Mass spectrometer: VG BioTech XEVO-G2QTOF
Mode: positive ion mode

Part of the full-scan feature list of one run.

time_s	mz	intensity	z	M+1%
222	137.988	3.3e2	-	-
222	104.035	5.2e2	-	-
222	173.101	4.8e2	-	-
222	180.040	4.6e2	-	-
222	200.093	4.7e2	-	-
223	182.986	7.0e2	1	15
223	199.989	5.4e2	-	-
223	159.965	3.8e2	-	-
223	367.098	3.7e2	-	-
223	449.108	3.5e2	-	-
223	162.055	3.4e2	-	-
224	218.105	3.8e2	-	-
224	596.165	4.5e2	-	-
224	303.138	4.9e2	-	-
224	90.506	3.8e2	-	-
224	137.988	3.6e2	-	-
224	159.964	3.6e2	-	-
225	89.507	6.9e2	-	-
225	171.148	5.1e2	-	-
225	130.066	3.3e2	-	-
225	417.074	5.8e2	1	41
225	325.059	5.2e2	-	-
225	741.222	5.0e2	-	-
225	109.029	4.3e2	-	-
226	113.965	7.4e2	-	-
226	361.090	6.4e2	-	-
226	368.191	3.7e2	-	-
226	340.161	8.4e2	-	-
226	376.046	3.7e2	-	-
226	251.090	4.7e2	-	-
226	377.056	3.9e2	-	-
227	159.966	3.9e2	-	-
227	741.232	3.7e2	-	-
227	251.094	4.0e2	-	-
227	156.965	5.0e2	-	-
228	315.135	5.3e2	-	-
228	199.990	3.5e2	-	-
228	154.991	6.6e2	-	-
229	351.155	4.2e2	-	-
229	156.968	4.8e2	-	-
229	159.965	3.8e2	-	-
229	128.107	4.1e2	-	-
230	171.994	5.8e2	-	-
230	111.523	3.6e2	-	-
230	182.986	8.3e2	-	-
230	207.138	3.7e2	-	-
230	89.507	7.6e2	-	-
230	219.101	5.2e2	-	-
231	235.180	4.6e2	-	-
231	219.104	4.3e2	-	-
231	111.521	3.4e2	-	-
232	159.964	3.3e2	-	-
232	139.989	3.5e2	-	-
232	184.987	4.4e2	-	-
233	199.989	3.9e2	-	-
233	433.117	4.3e2	-	-
234	741.225	3.8e2	-	-
234	139.989	3.6e2	-	-
234	159.964	3.8e2	-	-
234	89.504	5.8e2	-	-
235	158.000	4.0e2	-	-
235	207.140	4.7e2	1	20
235	162.095	3.4e2	-	-
235	184.983	3.5e2	-	-
236	182.986	8.1e2	-	-
236	89.507	6.6e2	-	-
236	96.961	4.5e2	-	-
237	111.522	3.6e2	-	-
237	158.004	6.8e2	-	-
237	632.074	3.3e2	-	-
238	158.000	3.5e2	-	-
238	287.055	6.1e2	-	-
238	528.061	4.6e2	-	-
238	435.114	7.8e2	-	-
238	113.966	3.9e2	-	-
239	164.071	6.1e2	-	-
239	207.139	4.0e2	-	-
240	184.986	3.8e2	-	-
240	147.043	4.1e2	-	-
240	113.967	3.8e2	-	-
240	171.149	3.8e2	-	-
240	182.964	3.5e2	-	-
240	139.988	4.1e2	-	-
241	89.505	4.8e2	-	-
241	165.055	6.9e2	-	-
241	503.193	4.0e2	-	-
242	184.989	3.4e2	-	-
242	169.978	7.1e2	-	-
242	154.992	5.3e2	-	-
242	580.183	4.1e2	-	-
242	164.070	4.5e2	-	-
243	189.127	3.4e2	-	-
243	111.986	3.4e2	-	-
243	159.964	5.2e2	-	-
243	154.991	5.0e2	-	-
244	164.073	4.1e2	-	-
244	397.163	3.7e2	-	-
244	579.179	3.9e2	-	-
244	199.986	3.4e2	-	-
244	321.147	3.4e2	-	-
244	193.086	5.6e2	-	-
245	156.966	4.9e2	-	-
245	128.950	7.4e2	-	-
245	206.083	4.5e2	-	-
245	579.168	3.4e2	-	-
245	195.147	3.3e2	-	-
246	160.076	8.2e2	-	-
246	96.962	4.8e2	-	-
247	175.149	3.4e2	-	-
247	199.988	6.6e2	-	-
247	165.054	3.8e2	-	-
248	96.962	4.1e2	-	-
248	113.018	3.7e2	-	-
249	355.116	6.6e2	-	-
249	96.961	3.8e2	-	-
249	325.105	8.1e2	1	25
249	184.986	4.3e2	-	-
250	199.987	3.8e2	-	-
250	191.143	3.5e2	-	-
250	337.109	3.5e2	-	-
250	90.505	4.1e2	-	-
250	154.990	4.1e2	-	-
251	207.142	3.3e2	-	-
251	89.507	6.2e2	-	-
252	154.991	4.5e2	-	-
252	512.206	3.5e2	1	28
252	158.006	4.4e2	-	-
252	182.966	3.4e2	-	-
253	224.069	6.3e2	-	-
253	113.964	6.4e2	-	-
253	177.055	7.7e2	-	-
253	224.067	7.0e2	-	-
253	373.130	3.5e2	-	-
254	158.003	4.5e2	-	-
254	326.113	3.6e2	-	-
254	209.155	7.7e2	-	-
254	201.054	3.8e2	-	-
254	199.990	4.3e2	-	-
254	184.988	3.3e2	-	-
254	182.988	4.5e2	-	-
254	171.994	6.0e2	-	-
254	199.987	3.6e2	-	-
255	575.278	6.0e2	-	-
255	326.061	3.8e2	-	-
255	351.013	4.7e2	-	-
255	395.003	6.3e2	-	-
255	412.008	4.9e2	-	-
255	361.140	4.4e2	-	-
255	737.090	3.9e2	-	-
255	209.049	3.6e2	-	-
255	183.968	3.4e2	-	-
255	436.035	7.3e2	-	-
255	119.051	6.4e2	-	-
255	681.174	4.6e2	-	-
255	436.027	4.5e2	-	-
255	913.350	4.4e2	1	35
255	209.153	4.0e2	-	-
255	737.080	5.2e2	-	-
255	1416.249	4.4e2	-	-
255	413.016	4.2e2	-	-
255	342.088	8.0e2	-	-
255	737.095	5.0e2	-	-
255	527.100	4.8e2	1	36
255	324.086	4.2e2	-	-
255	341.053	3.5e2	-	-
255	401.126	3.4e2	-	-
256	209.046	6.9e2	-	-
256	518.141	6.5e2	1	42
256	698.194	5.0e2	-	-
256	531.114	4.6e2	-	-
256	1417.245	3.3e2	-	-
256	681.167	5.9e2	-	-
256	503.117	4.1e2	-	-
256	436.029	7.8e2	-	-
256	1415.238	7.4e2	-	-
256	633.112	7.1e2	-	-
256	384.112	6.4e2	-	-
256	369.099	5.9e2	-	-
256	987.200	5.1e2	1	47
256	601.064	3.5e2	-	-
256	719.107	3.4e2	-	-
256	527.106	5.7e2	-	-
256	518.138	7.6e2	-	-
256	1074.161	6.1e2	-	-
256	194.058	4.1e2	-	-
256	193.050	4.0e2	-	-
256	357.081	3.8e2	-	-
256	275.056	8.0e2	-	-
256	545.131	7.4e2	1	38
256	206.054	5.3e2	-	-
256	913.341	4.4e2	-	-
256	373.079	4.0e2	-	-
256	545.127	7.3e2	-	-
256	163.040	6.9e2	-	-
256	395.007	6.7e2	-	-
256	223.061	4.3e2	-	-
256	327.067	3.4e2	-	-
256	326.059	6.1e2	-	-
256	1077.166	5.2e2	-	-
256	734.076	4.9e2	-	-
256	1077.184	4.0e2	-	-
257	364.073	4.3e2	-	-
257	704.155	3.3e2	-	-
257	369.094	4.3e2	-	-
257	356.074	3.9e2	-	-
257	324.082	3.4e2	-	-
257	335.165	3.3e2	-	-
257	469.179	4.4e2	-	-
257	231.976	5.4e2	-	-
257	342.086	4.7e2	-	-
257	355.068	7.4e2	-	-
257	326.062	4.4e2	-	-
257	332.123	3.7e2	-	-
258	648.071	3.7e2	-	-
258	384.115	5.3e2	-	-
258	373.078	4.0e2	-	-
258	207.022	3.5e2	-	-
258	158.005	3.9e2	-	-
258	213.095	3.4e2	-	-
258	127.040	3.4e2	-	-
258	166.088	4.7e2	-	-
258	327.074	3.7e2	-	-
258	410.231	3.6e2	-	-
258	326.067	3.4e2	-	-
259	128.953	5.1e2	-	-
259	384.117	4.2e2	-	-
259	734.073	5.5e2	-	-
259	387.150	3.7e2	-	-
259	207.034	3.8e2	-	-
259	231.065	5.6e2	-	-
259	154.991	4.3e2	-	-
259	518.145	5.0e2	-	-
259	364.072	4.8e2	-	-
259	736.090	3.5e2	-	-
260	231.975	4.7e2	-	-
260	397.006	4.0e2	-	-
260	297.058	3.6e2	-	-
260	647.062	4.5e2	-	-
260	207.030	4.4e2	-	-
260	183.969	3.8e2	-	-
260	737.091	3.7e2	-	-
260	169.978	6.2e2	-	-
260	199.990	4.3e2	-	-
260	326.057	4.1e2	-	-
260	275.059	4.1e2	-	-
260	359.116	4.7e2	-	-
260	191.034	3.3e2	-	-
260	734.085	4.8e2	-	-
260	518.135	4.4e2	1	21
261	163.041	5.6e2	-	-
261	679.143	4.5e2	-	-
261	737.088	3.4e2	-	-
261	384.116	4.4e2	-	-
261	326.060	4.4e2	-	-
261	209.046	4.4e2	-	-
261	171.150	3.3e2	-	-
261	147.044	3.5e2	-	-
261	193.052	3.4e2	-	-
261	331.121	7.0e2	-	-
261	391.066	5.0e2	-	-
261	224.067	3.6e2	-	-
262	338.124	5.2e2	-	-
262	305.152	4.3e2	-	-
262	212.091	4.0e2	-	-
262	679.159	4.3e2	-	-
262	207.139	5.9e2	1	22
262	793.278	4.2e2	-	-
263	573.275	4.4e2	-	-
263	335.057	5.1e2	-	-
263	794.307	4.9e2	1	31
263	163.041	3.3e2	-	-
264	158.004	3.9e2	-	-
264	794.291	4.3e2	1	33
264	177.056	4.3e2	-	-
264	379.043	3.7e2	-	-
264	217.110	4.0e2	-	-
265	89.507	7.0e2	-	-
265	355.115	5.7e2	-	-
265	225.076	5.9e2	-	-
265	331.122	8.0e2	-	-
265	177.055	3.8e2	-	-
265	112.016	5.8e2	-	-
265	159.961	3.4e2	-	-
265	113.965	5.6e2	-	-
265	517.135	4.7e2	-	-
265	225.078	4.0e2	-	-
266	171.994	5.2e2	-	-
267	184.985	4.3e2	-	-
267	325.057	4.2e2	-	-
267	357.145	5.3e2	1	26
267	110.523	3.5e2	-	-
267	637.291	4.3e2	1	41
267	303.132	4.9e2	-	-
267	317.050	4.5e2	-	-
267	182.983	4.3e2	-	-
268	215.558	6.1e2	-	-
268	357.141	4.9e2	-	-
268	669.315	8.0e2	1	35
268	380.219	4.6e2	-	-
268	98.512	4.0e2	-	-
268	303.135	6.6e2	-	-
268	335.062	5.3e2	-	-
268	559.205	3.7e2	-	-
269	747.319	4.8e2	1	50
269	635.271	4.4e2	-	-
269	165.077	3.8e2	-	-
269	331.123	3.3e2	-	-
269	237.115	4.4e2	1	28
269	152.070	4.4e2	-	-
269	747.330	4.9e2	-	-
269	171.151	3.4e2	-	-
269	635.280	5.9e2	-	-
269	512.202	4.9e2	-	-
269	191.035	3.4e2	-	-
270	199.989	4.0e2	-	-
270	339.075	4.3e2	-	-
270	651.266	3.3e2	-	-
270	517.136	3.6e2	-	-
270	124.077	3.7e2	-	-
270	96.961	4.7e2	-	-
270	331.123	3.4e2	-	-
270	209.156	3.7e2	-	-
271	158.003	4.4e2	-	-
271	137.991	4.1e2	-	-
271	340.079	7.3e2	-	-
271	152.073	4.6e2	-	-
272	158.004	6.2e2	-	-
272	90.508	3.5e2	-	-
272	156.967	3.4e2	-	-
273	159.965	4.2e2	-	-
273	137.991	3.4e2	-	-
274	171.994	5.1e2	-	-
274	171.151	4.0e2	-	-
275	340.081	4.3e2	-	-
275	137.988	3.9e2	-	-
275	199.989	4.1e2	-	-
275	317.049	3.3e2	-	-
276	487.124	6.0e2	1	47
276	339.068	3.7e2	-	-
276	191.146	3.5e2	-	-
276	158.004	5.2e2	-	-
277	191.144	5.0e2	-	-
277	137.989	4.2e2	-	-
277	237.114	4.2e2	-	-
277	189.129	3.9e2	-	-
277	191.035	4.8e2	-	-
277	340.077	4.5e2	1	27
277	199.988	5.4e2	-	-
278	171.151	4.2e2	-	-
278	191.147	3.6e2	-	-
278	388.159	8.0e2	-	-
278	335.065	4.8e2	-	-
278	111.521	3.8e2	-	-
278	209.155	7.1e2	-	-
278	388.164	7.6e2	-	-
278	393.116	3.7e2	-	-
278	231.052	5.3e2	-	-
278	127.039	4.2e2	-	-
279	98.511	3.4e2	-	-
279	502.173	3.4e2	-	-
279	388.166	3.8e2	-	-
279	502.179	3.6e2	-	-
280	171.994	5.5e2	-	-
280	576.175	3.6e2	-	-
280	340.082	3.6e2	-	-
280	176.111	4.8e2	-	-
280	156.965	3.4e2	-	-
281	89.504	3.4e2	-	-
281	592.182	4.5e2	-	-
282	159.965	4.6e2	-	-
282	137.988	3.6e2	-	-
283	171.994	5.6e2	-	-
283	171.150	3.7e2	-	-
283	111.521	3.4e2	-	-
283	184.986	4.9e2	-	-
284	111.985	3.4e2	-	-
284	152.072	4.9e2	-	-
284	89.508	6.6e2	-	-
285	96.962	4.2e2	-	-
286	158.005	5.8e2	-	-
286	199.989	4.0e2	-	-
286	98.513	3.6e2	-	-
286	171.152	3.5e2	-	-
286	647.133	5.3e2	1	29
287	158.003	4.6e2	1	21
287	96.960	3.5e2	-	-
287	357.141	3.8e2	-	-
287	336.164	5.0e2	1	20
287	406.083	3.4e2	-	-
287	430.107	4.0e2	-	-
288	171.150	4.2e2	-	-
288	171.994	6.3e2	-	-
288	165.075	4.0e2	-	-
288	171.992	3.7e2	-	-
288	113.965	7.7e2	-	-
288	111.985	4.8e2	-	-
289	303.135	6.1e2	-	-
289	209.154	5.2e2	-	-
289	285.123	4.5e2	-	-
290	615.249	7.7e2	1	49
